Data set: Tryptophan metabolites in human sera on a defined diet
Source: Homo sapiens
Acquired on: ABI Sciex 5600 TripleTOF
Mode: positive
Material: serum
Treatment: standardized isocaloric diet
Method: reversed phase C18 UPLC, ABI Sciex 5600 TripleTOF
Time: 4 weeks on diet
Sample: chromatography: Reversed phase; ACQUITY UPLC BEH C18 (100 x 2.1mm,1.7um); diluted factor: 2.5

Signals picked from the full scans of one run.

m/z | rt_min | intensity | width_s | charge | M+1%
85.947 | 3.26 | 7.0e1 | 11 | - | -
111.127 | 3.26 | 4.4e1 | 18 | - | -
225.097 | 3.30 | 4.9e2 | 21 | - | -
275.919 | 3.30 | 1.5e2 | 23 | - | -
141.001 | 3.30 | 8.9e1 | 18 | - | -
122.975 | 3.30 | 6.8e1 | 62 | - | -
55.057 | 3.30 | 5.1e1 | 41 | - | -
157.099 | 3.34 | 1.2e2 | 21 | - | -
97.072 | 3.34 | 8.4e1 | 18 | - | -
111.089 | 3.34 | 7.3e1 | 14 | - | -
152.085 | 3.34 | 6.4e1 | 21 | - | -
141.104 | 3.34 | 6.2e1 | 21 | - | -
140.084 | 3.34 | 5.5e1 | 16 | - | -
132.976 | 3.34 | 4.3e1 | 21 | - | -
139.088 | 3.38 | 2.9e2 | 14 | - | -
274.043 | 3.38 | 1.4e2 | 21 | - | -
270.920 | 3.38 | 1.2e2 | 21 | - | -
384.347 | 3.38 | 9.4e1 | 12 | - | -
223.088 | 3.38 | 9.4e1 | 25 | - | -
230.126 | 3.38 | 9.3e1 | 32 | - | -
370.393 | 3.38 | 8.5e1 | 18 | - | -
197.101 | 3.38 | 7.1e1 | 16 | - | -
163.091 | 3.38 | 6.9e1 | 25 | - | -
156.117 | 3.38 | 6.7e1 | 34 | - | -
159.128 | 3.38 | 6.4e1 | 25 | - | -
140.000 | 3.38 | 6.2e1 | 34 | - | -
98.068 | 3.38 | 5.4e1 | 41 | - | -
204.110 | 3.38 | 5.3e1 | 11 | - | -
142.951 | 3.38 | 4.8e1 | 12 | - | -
158.133 | 3.41 | 2.6e2 | 9 | - | -
170.098 | 3.41 | 1.3e2 | 34 | - | -
212.997 | 3.41 | 1.1e2 | 18 | - | -
155.097 | 3.41 | 1.0e2 | 44 | - | -
83.055 | 3.41 | 5.9e1 | 41 | - | -
210.945 | 3.45 | 3.4e2 | 28 | - | -
131.129 | 3.45 | 5.0e1 | 14 | - | -
203.018 | 3.45 | 4.2e1 | 9 | - | -
169.113 | 3.49 | 2.5e2 | 14 | - | -
142.099 | 3.49 | 1.8e2 | 9 | - | -
197.937 | 3.49 | 8.4e1 | 16 | - | -
201.975 | 3.49 | 5.9e1 | 23 | - | -
257.276 | 3.49 | 5.0e1 | 21 | - | -
215.152 | 3.49 | 3.8e1 | 21 | - | -
132.077 | 3.53 | 1.4e2 | 37 | - | -
172.112 | 3.53 | 9.3e1 | 69 | - | -
115.086 | 3.53 | 7.3e1 | 16 | - | -
197.141 | 3.53 | 7.1e1 | 23 | - | -
172.991 | 3.53 | 6.2e1 | 14 | - | -
128.119 | 3.53 | 6.1e1 | 25 | - | -
201.094 | 3.53 | 5.8e1 | 18 | - | -
204.142 | 3.53 | 4.4e1 | 21 | - | -
108.091 | 3.57 | 5.2e1 | 16 | - | -
372.147 | 3.61 | 5.8e2 | 11 | - | -
373.143 | 3.61 | 4.1e2 | 14 | - | -
97.974 | 3.61 | 3.8e2 | 34 | - | -
203.073 | 3.61 | 3.6e2 | 11 | - | -
144.116 | 3.61 | 2.8e2 | 11 | - | -
114.981 | 3.61 | 2.7e2 | 44 | - | -
369.392 | 3.61 | 2.3e2 | 16 | - | -
313.177 | 3.61 | 2.1e2 | 21 | - | -
169.099 | 3.61 | 1.7e2 | 11 | - | -
101.972 | 3.61 | 1.3e2 | 60 | - | -
132.114 | 3.61 | 1.3e2 | 7 | - | -
124.050 | 3.61 | 1.2e2 | 21 | - | -
91.513 | 3.61 | 1.2e2 | 16 | - | -
153.070 | 3.61 | 1.2e2 | 28 | - | -
144.078 | 3.61 | 1.2e2 | 18 | - | -
163.956 | 3.61 | 1.1e2 | 21 | - | -
358.243 | 3.61 | 1.0e2 | 32 | - | -
170.134 | 3.61 | 9.5e1 | 28 | - | -
239.260 | 3.61 | 9.4e1 | 32 | - | -
227.964 | 3.61 | 9.2e1 | 30 | - | -
200.147 | 3.61 | 8.6e1 | 32 | - | -
101.067 | 3.61 | 8.5e1 | 21 | - | -
162.012 | 3.61 | 8.5e1 | 18 | - | -
98.104 | 3.61 | 8.4e1 | 11 | - | -
123.091 | 3.61 | 8.1e1 | 21 | - | -
191.954 | 3.61 | 6.7e1 | 37 | - | -
85.034 | 3.61 | 6.1e1 | 14 | - | -
141.177 | 3.61 | 5.8e1 | 23 | - | -
193.179 | 3.61 | 5.1e1 | 11 | - | -
161.110 | 3.61 | 4.9e1 | 25 | - | -
133.941 | 3.61 | 4.2e1 | 11 | - | -
72.085 | 3.64 | 1.2e2 | 23 | - | -
211.165 | 3.64 | 4.3e1 | 28 | - | -
188.111 | 3.64 | 4.2e1 | 14 | - | -
115.949 | 3.64 | 3.8e1 | 67 | - | -
125.997 | 3.64 | 3.7e1 | 14 | - | -
218.950 | 3.64 | 3.5e1 | 23 | - | -
168.081 | 3.68 | 2.2e2 | 9 | - | -
146.093 | 3.68 | 1.1e2 | 16 | - | -
125.107 | 3.68 | 9.7e1 | 32 | - | -
142.977 | 3.68 | 8.0e1 | 28 | - | -
215.991 | 3.68 | 5.6e1 | 21 | - | -
261.158 | 3.72 | 4.0e2 | 21 | - | -
166.102 | 3.72 | 2.7e2 | 16 | - | -
107.058 | 3.72 | 1.7e2 | 21 | - | -
147.057 | 3.72 | 1.5e2 | 18 | - | -
137.999 | 3.72 | 5.2e1 | 16 | - | -
154.981 | 3.72 | 4.8e1 | 16 | - | -
128.081 | 3.76 | 2.4e2 | 25 | - | -
114.101 | 3.80 | 3.8e2 | 14 | - | -
182.099 | 3.80 | 3.3e2 | 18 | - | -
55.012 | 3.80 | 1.9e2 | 39 | - | -
138.992 | 3.80 | 5.9e1 | 32 | - | -
245.916 | 3.80 | 5.6e1 | 16 | - | -
111.971 | 3.80 | 3.9e1 | 16 | - | -
355.110 | 3.84 | 4.4e2 | 21 | 1 | 24
235.195 | 3.84 | 4.3e2 | 11 | - | -
183.119 | 3.84 | 4.0e2 | 9 | - | -
181.102 | 3.84 | 4.0e2 | 14 | - | -
187.078 | 3.84 | 3.7e2 | 14 | - | -
141.971 | 3.84 | 3.5e2 | 23 | - | -
165.106 | 3.84 | 3.1e2 | 18 | - | -
153.104 | 3.84 | 2.9e2 | 9 | - | -
229.238 | 3.84 | 2.8e2 | 16 | - | -
123.064 | 3.84 | 2.6e2 | 16 | - | -
205.108 | 3.84 | 2.4e2 | 16 | - | -
195.138 | 3.84 | 2.3e2 | 23 | - | -
135.057 | 3.84 | 2.3e2 | 14 | - | -
102.099 | 3.84 | 2.2e2 | 21 | - | -
184.114 | 3.84 | 2.0e2 | 9 | - | -
234.007 | 3.84 | 2.0e2 | 21 | - | -
135.091 | 3.84 | 1.9e2 | 11 | - | -
110.970 | 3.84 | 1.9e2 | 11 | - | -
194.137 | 3.84 | 1.8e2 | 30 | - | -
145.967 | 3.84 | 1.6e2 | 32 | - | -
279.190 | 3.84 | 1.6e2 | 41 | - | -
104.078 | 3.84 | 1.5e2 | 14 | - | -
116.985 | 3.84 | 1.5e2 | 14 | - | -
153.142 | 3.84 | 1.5e2 | 28 | - | -
87.949 | 3.84 | 1.5e2 | 23 | - | -
167.086 | 3.84 | 1.4e2 | 16 | - | -
215.149 | 3.84 | 1.4e2 | 9 | - | -
127.159 | 3.84 | 1.4e2 | 14 | - | -
143.120 | 3.84 | 1.3e2 | 9 | - | -
129.065 | 3.84 | 1.3e2 | 28 | - | -
107.094 | 3.84 | 1.3e2 | 11 | - | -
109.037 | 3.84 | 7.8e1 | 32 | - | -
118.132 | 3.84 | 4.1e1 | 14 | - | -
61.043 | 3.87 | 3.4e2 | 25 | - | -
195.120 | 3.87 | 2.2e2 | 11 | - | -
126.065 | 3.87 | 2.0e2 | 23 | - | -
126.977 | 3.87 | 1.9e2 | 62 | - | -
139.087 | 3.87 | 1.3e2 | 14 | - | -
161.986 | 3.87 | 1.1e2 | 34 | - | -
214.133 | 3.87 | 7.7e1 | 25 | - | -
197.103 | 3.87 | 7.3e1 | 18 | - | -
255.258 | 3.87 | 5.5e1 | 18 | - | -
83.945 | 3.87 | 4.1e1 | 21 | - | -
372.142 | 3.91 | 5.7e2 | 11 | - | -
210.945 | 3.91 | 5.6e2 | 14 | - | -
220.135 | 3.91 | 4.9e2 | 11 | 1 | 14
341.134 | 3.91 | 4.8e2 | 14 | - | -
288.933 | 3.91 | 4.2e2 | 11 | - | -
173.095 | 3.91 | 4.2e2 | 9 | - | -
129.080 | 3.91 | 4.1e2 | 9 | - | -
128.982 | 3.91 | 4.1e2 | 11 | - | -
208.964 | 3.91 | 4.1e2 | 21 | - | -
177.966 | 3.91 | 3.9e2 | 21 | - | -
98.991 | 3.91 | 3.6e2 | 16 | - | -
111.052 | 3.91 | 3.4e2 | 11 | - | -
138.068 | 3.91 | 3.2e2 | 11 | - | -
137.073 | 3.91 | 3.2e2 | 21 | - | -
236.967 | 3.91 | 3.1e2 | 16 | - | -
391.328 | 3.91 | 3.1e2 | 16 | - | -
373.145 | 3.91 | 3.1e2 | 14 | - | -
112.085 | 3.91 | 2.9e2 | 11 | - | -
156.979 | 3.91 | 2.8e2 | 21 | - | -
225.280 | 3.91 | 2.7e2 | 11 | - | -
241.278 | 3.91 | 2.6e2 | 14 | - | -
99.052 | 3.91 | 2.6e2 | 18 | - | -
193.939 | 3.91 | 2.5e2 | 14 | - | -
205.105 | 3.91 | 2.3e2 | 16 | - | -
117.968 | 3.91 | 2.2e2 | 18 | - | -
219.197 | 3.91 | 2.2e2 | 46 | - | -
322.904 | 3.91 | 2.0e2 | 21 | - | -
171.164 | 3.91 | 1.8e2 | 21 | - | -
355.148 | 3.91 | 1.7e2 | 16 | - | -
113.044 | 3.91 | 1.7e2 | 14 | - | -
109.110 | 3.91 | 1.7e2 | 30 | - | -
127.086 | 3.91 | 1.5e2 | 9 | - | -
90.953 | 3.91 | 1.5e2 | 14 | - | -
121.075 | 3.91 | 1.5e2 | 21 | - | -
84.050 | 3.91 | 1.5e2 | 30 | - | -
135.957 | 3.91 | 1.4e2 | 60 | - | -
229.166 | 3.91 | 1.4e2 | 16 | - | -
193.141 | 3.91 | 1.3e2 | 16 | - | -
314.180 | 3.91 | 1.2e2 | 16 | - | -
175.132 | 3.91 | 1.2e2 | 39 | - | -
157.004 | 3.91 | 1.1e2 | 14 | - | -
156.081 | 3.91 | 1.1e2 | 21 | - | -
90.514 | 3.91 | 1.1e2 | 21 | - | -
132.016 | 3.91 | 1.0e2 | 21 | - | -
223.084 | 3.91 | 1.0e2 | 25 | - | -
82.019 | 3.91 | 8.2e1 | 28 | - | -
268.992 | 3.91 | 7.5e1 | 23 | - | -
238.967 | 3.91 | 7.0e1 | 23 | - | -
104.017 | 3.91 | 7.0e1 | 64 | - | -
100.940 | 3.91 | 6.9e1 | 30 | - | -
